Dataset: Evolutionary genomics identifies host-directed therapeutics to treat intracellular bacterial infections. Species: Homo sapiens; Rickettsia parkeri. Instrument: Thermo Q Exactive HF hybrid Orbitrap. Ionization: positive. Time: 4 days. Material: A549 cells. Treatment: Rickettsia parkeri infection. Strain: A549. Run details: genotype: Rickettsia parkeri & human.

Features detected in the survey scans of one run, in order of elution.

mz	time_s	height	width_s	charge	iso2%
158.154	64	4.8e5	6	-	-
204.991	64	4.7e5	3	-	-
282.191	64	4.2e5	6	-	-
437.814	64	3.8e5	6	-	-
423.790	64	3.6e5	5	-	-
555.752	64	3.5e5	6	-	-
243.159	64	3.4e5	5	-	-
207.017	64	3.4e5	2	-	-
82.229	64	3.3e5	6	-	-
205.101	64	3.2e5	2	-	-
363.814	64	2.9e5	2	-	-
137.096	64	2.7e5	8	-	-
171.149	65	2.5e6	2	-	-
73.065	65	1.4e6	3	-	-
355.876	65	1.3e6	7	-	-
115.964	65	8.7e5	2	-	-
166.144	65	8.6e5	2	-	-
403.134	65	7.6e5	2	-	-
361.819	65	5.7e5	6	-	-
214.180	65	5.5e5	4	-	-
285.131	65	5.1e5	2	-	-
308.207	65	4.9e5	2	-	-
171.099	65	4.6e5	3	-	-
404.828	65	4.5e5	4	-	-
310.222	65	3.2e5	6	-	-
114.017	65	3.0e5	6	-	-
384.295	65	2.1e6	2	1	-
218.139	65	1.7e6	2	-	-
183.985	65	1.5e6	11	-	-
64.016	65	1.5e6	9	-	-
208.154	65	1.4e6	3	-	-
137.000	65	1.3e6	14	-	-
201.112	65	7.8e5	2	-	-
123.080	65	5.8e5	7	-	-
367.269	65	4.8e5	2	-	-
112.520	65	4.2e5	4	-	-
202.180	65	3.5e5	2	-	-
579.749	65	3.5e5	3	-	-
307.211	65	2.9e5	2	-	-
199.001	65	2.8e5	10	-	-
227.200	65	2.3e5	2	-	-
341.893	66	1.5e6	2	-	-
300.866	66	6.8e5	2	-	-
266.160	66	5.5e5	4	-	-
337.123	66	3.8e5	2	-	-
239.164	66	2.9e5	2	-	-
178.035	66	1.6e6	2	-	-
200.164	66	1.4e6	3	-	-
173.165	66	1.0e6	2	-	-
369.351	66	7.7e5	2	-	-
324.201	66	7.6e5	2	-	-
139.996	66	4.3e5	7	-	-
166.999	66	2.8e5	4	-	-
169.977	66	2.6e6	6	-	-
129.959	66	1.8e6	6	-	-
238.128	66	1.6e6	2	-	-
211.133	66	1.4e6	4	-	-
262.165	66	1.2e6	2	-	-
185.983	66	1.1e6	17	-	-
220.133	66	1.1e6	2	-	-
182.022	66	1.0e6	7	-	-
331.209	66	1.0e6	2	-	-
180.022	66	9.9e5	4	-	-
246.170	66	8.9e5	4	-	-
139.999	66	8.9e5	6	-	-
229.143	66	8.7e5	3	-	-
170.985	66	8.6e5	6	-	-
183.010	66	6.3e5	6	-	-
169.086	66	6.0e5	4	-	-
221.102	66	5.7e5	2	-	-
194.096	66	4.6e5	3	-	-
179.064	66	4.2e5	2	-	-
245.138	66	4.1e5	2	-	-
216.196	66	3.9e5	4	-	-
247.154	66	3.7e5	2	-	-
408.787	66	3.1e5	7	-	-
153.091	66	2.5e5	2	-	-
280.139	67	1.8e6	2	-	-
268.063	67	1.5e6	2	-	-
182.977	67	1.0e6	13	-	-
227.128	67	9.0e5	4	-	-
282.155	67	7.6e5	2	-	-
413.993	67	7.3e5	3	-	-
263.112	67	6.3e5	2	-	-
338.341	67	4.8e5	6	-	-
233.175	67	4.3e5	2	-	-
336.908	67	3.5e5	5	-	-
274.201	67	3.3e5	3	-	-
265.164	67	2.7e5	2	-	-
217.107	67	2.6e5	4	-	-
343.924	67	2.6e5	9	-	-
121.101	67	2.3e5	5	-	-
62.795	67	1.0e6	2	-	-
296.243	67	9.7e5	2	-	-
62.796	67	6.1e5	2	-	-
144.102	67	5.2e5	3	-	-
235.154	67	4.7e5	3	-	-
109.076	67	3.9e5	2	-	-
175.133	67	3.6e5	2	-	-
254.196	67	3.3e5	3	-	-
173.117	67	2.6e5	5	-	-
172.097	67	2.5e5	3	-	-
191.085	68	2.8e6	2	-	-
99.512	68	2.5e6	6	-	-
156.138	68	9.7e5	3	-	-
146.027	68	8.8e5	2	-	-
241.143	68	4.5e5	5	-	-
252.181	68	3.9e5	4	-	-
209.153	68	3.0e5	4	-	-
298.222	68	2.9e5	2	-	-
399.977	68	2.7e5	3	-	-
278.160	68	1.4e6	2	-	-
227.164	68	8.4e5	3	-	-
324.165	68	8.1e5	2	-	-
87.044	68	6.2e5	2	-	-
235.026	68	6.0e5	2	-	-
210.133	68	5.4e5	2	-	-
193.107	68	4.4e5	2	-	-
258.170	68	3.3e5	2	-	-
276.180	68	3.1e5	3	-	-
434.821	68	2.7e5	10	-	-
308.858	68	2.5e5	8	-	-
157.083	68	1.7e6	2	-	-
252.144	68	9.9e5	2	-	-
115.964	68	5.2e5	13	-	-
201.073	68	3.6e5	2	-	-
121.023	68	3.5e5	12	-	-
306.191	68	2.8e5	4	-	-
118.967	68	2.5e5	13	-	-
254.160	69	2.0e6	2	-	-
89.060	69	1.8e6	3	-	-
73.065	69	1.6e6	2	-	-
196.118	69	1.5e6	2	-	-
237.133	69	1.0e6	2	-	-
151.096	69	5.1e5	3	-	-
216.095	69	3.4e5	10	-	-
130.086	69	3.4e5	6	-	-
188.164	69	3.0e5	2	-	-
172.133	70	1.9e6	4	1	-
223.117	70	1.9e6	2	1	-
186.149	70	1.1e6	2	-	-
370.259	70	9.0e5	2	-	-
336.201	70	8.0e5	3	-	-
133.086	70	5.9e5	2	-	-
335.221	70	4.5e5	2	-	-
199.169	70	4.5e5	3	-	-
318.191	70	3.6e5	6	-	-
207.017	70	2.8e5	12	-	-
290.160	70	2.0e6	3	-	-
218.139	70	1.0e6	2	-	-
312.238	70	9.6e5	2	-	-
295.211	70	7.3e5	2	-	-
195.123	70	7.0e5	3	-	-
151.032	70	6.6e5	2	-	-
298.186	70	5.9e5	2	-	-
141.091	70	5.6e5	4	-	-
155.107	70	5.0e5	7	-	-
109.101	70	5.0e5	6	-	-
292.175	70	4.2e5	3	-	-
201.112	70	4.1e5	2	-	-
159.101	70	3.9e5	2	-	-
201.991	70	3.5e5	13	-	-
184.996	70	2.8e5	9	-	-
238.165	70	2.8e5	4	-	-
199.181	70	2.7e5	8	-	-
284.170	70	2.4e6	2	-	-
223.154	70	2.0e6	2	-	-
240.180	70	1.8e6	2	-	-
145.097	70	1.7e6	2	-	-
200.128	70	1.7e6	2	-	-
376.189	70	5.4e5	2	-	-
416.267	70	5.1e5	2	-	-
195.138	70	3.2e5	2	-	-
274.128	70	3.1e5	2	-	-
385.962	70	2.5e5	2	-	-
304.248	70	2.3e5	3	-	-
261.073	71	5.1e5	2	-	-
239.149	71	2.5e5	4	-	-
304.175	71	7.3e5	3	-	-
182.997	71	5.0e5	10	-	-
313.928	71	4.0e5	20	-	-
319.230	71	3.4e5	2	-	-
154.122	71	3.4e5	2	-	-
128.107	72	2.2e6	2	-	-
131.533	72	6.8e5	4	-	-
204.123	72	6.3e5	2	-	-
254.196	72	4.3e5	2	-	-
191.164	72	4.0e5	2	-	-
117.102	72	3.5e5	4	-	-
240.031	72	3.0e5	4	-	-
112.520	72	2.8e5	5	-	-
168.919	72	2.8e5	6	-	-
184.133	72	2.4e5	3	-	-
153.011	72	2.3e5	5	-	-
259.016	72	2.7e6	2	-	-
117.091	72	2.0e6	2	-	-
404.946	72	1.4e6	2	-	-
328.196	72	1.2e6	2	-	-
210.134	72	1.0e6	3	-	-
144.138	72	9.6e5	2	-	-
